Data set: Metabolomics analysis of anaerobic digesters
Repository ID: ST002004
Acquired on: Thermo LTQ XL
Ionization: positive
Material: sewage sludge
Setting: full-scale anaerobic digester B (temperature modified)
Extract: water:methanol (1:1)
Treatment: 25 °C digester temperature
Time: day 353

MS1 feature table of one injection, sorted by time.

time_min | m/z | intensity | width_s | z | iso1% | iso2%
8.09 | 124.088 | 8.9e3 | 18 | - | - | -
8.10 | 402.313 | 7.1e4 | 8 | 2 | 46 | -
8.10 | 81.988 | 2.5e4 | 31 | - | - | -
8.10 | 500.380 | 2.0e4 | 15 | - | - | -
8.10 | 334.274 | 1.6e4 | 7 | - | - | -
8.10 | 483.814 | 1.4e4 | 8 | - | - | -
8.10 | 382.779 | 1.1e4 | 13 | - | - | -
8.10 | 56.049 | 1.0e4 | 12 | - | - | -
8.12 | 60.044 | 4.0e5 | 13 | - | - | -
8.12 | 412.778 | 6.7e4 | 6 | 2 | 53 | -
8.12 | 202.180 | 2.9e4 | 16 | - | - | -
8.12 | 404.791 | 2.0e4 | 5 | - | - | -
8.12 | 475.324 | 1.7e4 | 5 | - | - | -
8.12 | 590.425 | 1.5e4 | 46 | - | - | -
8.12 | 438.343 | 1.2e4 | 11 | - | - | -
8.12 | 444.204 | 1.2e4 | 19 | - | - | -
8.12 | 434.241 | 1.1e4 | 14 | - | - | -
8.12 | 409.761 | 1.1e4 | 18 | - | - | -
8.13 | 165.113 | 2.0e5 | 52 | - | - | -
8.13 | 295.165 | 3.0e4 | 19 | - | - | -
8.13 | 309.181 | 1.5e4 | 5 | - | - | -
8.13 | 404.792 | 1.3e4 | 11 | - | - | -
8.13 | 448.807 | 9.8e3 | 8 | - | - | -
8.13 | 364.091 | 9.1e3 | 37 | - | - | -
8.13 | 107.055 | 9.1e3 | 18 | - | - | -
8.13 | 96.921 | 8.4e3 | 32 | - | - | -
8.15 | 287.117 | 8.9e4 | 19 | - | - | -
8.15 | 445.301 | 1.1e4 | 13 | - | - | -
8.15 | 100.112 | 1.0e4 | 21 | - | - | -
8.15 | 281.149 | 9.3e3 | 10 | - | - | -
8.16 | 200.023 | 2.0e5 | 17 | - | - | -
8.16 | 59.061 | 2.2e4 | 13 | - | - | -
8.16 | 286.107 | 1.4e4 | 18 | - | - | -
8.16 | 460.355 | 9.0e3 | 6 | - | - | -
8.18 | 424.327 | 4.8e4 | 10 | 2 | 64 | -
8.18 | 366.202 | 1.3e4 | 22 | - | - | -
8.18 | 83.060 | 1.1e4 | 80 | - | - | -
8.18 | 428.286 | 9.8e3 | 4 | - | - | -
8.18 | 427.784 | 8.5e3 | 7 | - | - | -
8.19 | 165.109 | 1.0e5 | 5 | - | - | -
